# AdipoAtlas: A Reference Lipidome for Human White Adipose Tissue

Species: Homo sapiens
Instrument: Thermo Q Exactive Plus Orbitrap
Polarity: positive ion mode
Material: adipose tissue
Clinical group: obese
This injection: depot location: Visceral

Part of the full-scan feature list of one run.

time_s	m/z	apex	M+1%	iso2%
217	344.157	8.1e5	-	-
218	360.180	1.4e6	24	-
218	119.086	7.1e5	12	-
218	343.154	3.5e6	-	-
222	284.222	7.5e5	20	-
222	214.084	7.0e5	-	-
222	371.327	5.4e5	27	-
223	172.115	9.2e5	-	-
223	355.039	6.7e5	16	43
224	309.206	2.8e6	19	-
225	433.178	5.5e5	-	-
226	155.047	3.4e6	6	-
226	349.198	6.4e5	-	-
226	312.230	1.2e6	17	-
226	201.204	7.6e5	-	-
227	516.259	6.4e5	-	-
228	200.201	5.9e6	-	-
228	102.092	2.5e6	-	-
229	214.085	6.5e5	-	-
232	247.227	2.0e6	16	-
232	264.253	8.3e5	15	-
233	141.000	2.9e6	-	-
233	323.222	1.8e6	24	-
233	308.279	1.1e6	-	-
233	291.253	8.0e5	-	-
233	214.095	6.9e5	-	-
234	286.238	7.9e5	-	-
234	352.306	5.4e5	-	-
235	289.216	1.1e6	28	-
235	313.143	7.5e5	-	-
237	305.211	1.3e6	22	-
237	214.084	7.8e5	-	-
237	309.259	1.9e6	-	-
239	268.263	4.3e6	17	2
239	460.280	1.9e6	26	-
239	269.247	1.5e6	21	-
239	588.382	6.3e5	-	-
240	545.026	6.7e5	-	-
241	150.027	2.7e6	-	-
242	214.084	7.1e5	-	-
243	544.357	1.2e6	-	-
243	209.081	1.0e6	-	-
243	785.505	7.6e5	-	-
243	102.092	2.4e6	-	-
243	279.232	1.5e6	-	-
244	742.482	6.0e5	-	-
244	588.717	6.0e5	62	-
245	515.006	8.4e5	-	-
245	720.469	6.4e5	45	-
245	103.956	1.1e6	-	-
245	251.200	7.6e5	27	-
246	559.032	1.2e6	26	-
246	573.708	8.9e5	-	-
246	253.143	6.8e5	16	-
246	675.439	2.2e6	80	-
246	697.954	1.6e6	-	-
246	763.492	1.5e6	65	-
246	223.096	1.4e6	17	-
246	544.691	1.1e6	-	-
246	279.150	1.0e6	-	-
247	719.466	2.0e6	65	-
247	653.928	1.7e6	-	-
247	741.479	1.5e6	76	-
247	529.682	1.4e6	81	-
247	786.006	7.0e5	54	-
247	654.429	5.8e5	-	-
247	212.074	1.4e6	-	-
247	259.190	1.4e6	18	-
248	121.029	1.8e6	-	-
248	559.367	1.1e6	-	-
248	300.992	8.8e5	-	-
248	349.248	4.9e6	24	-
249	214.084	8.7e5	-	-
249	205.081	5.9e5	-	-
249	209.081	3.0e6	15	-
249	279.151	1.4e6	-	-
249	559.701	5.9e5	-	-
250	281.163	1.0e6	-	-
250	330.264	8.8e5	-	-
250	190.050	2.1e6	16	-
250	279.167	1.5e6	-	-
250	587.889	8.4e5	-	-
251	697.452	2.4e6	31	-
251	653.426	2.0e6	-	-
251	631.413	1.8e6	-	-
251	580.296	9.9e5	24	-
251	574.042	8.8e5	-	-
251	515.341	8.3e5	-	-
251	468.308	7.6e5	-	-
251	530.350	7.6e5	-	-
251	565.876	5.8e5	-	-
252	209.081	4.1e6	-	-
252	191.070	3.5e6	12	-
252	167.034	1.5e6	15	-
252	265.143	1.0e6	15	-
252	342.167	8.1e5	20	-
252	676.443	7.0e5	-	-
252	273.185	3.7e6	-	-
252	381.367	2.9e6	-	-
252	121.029	2.4e6	6	-
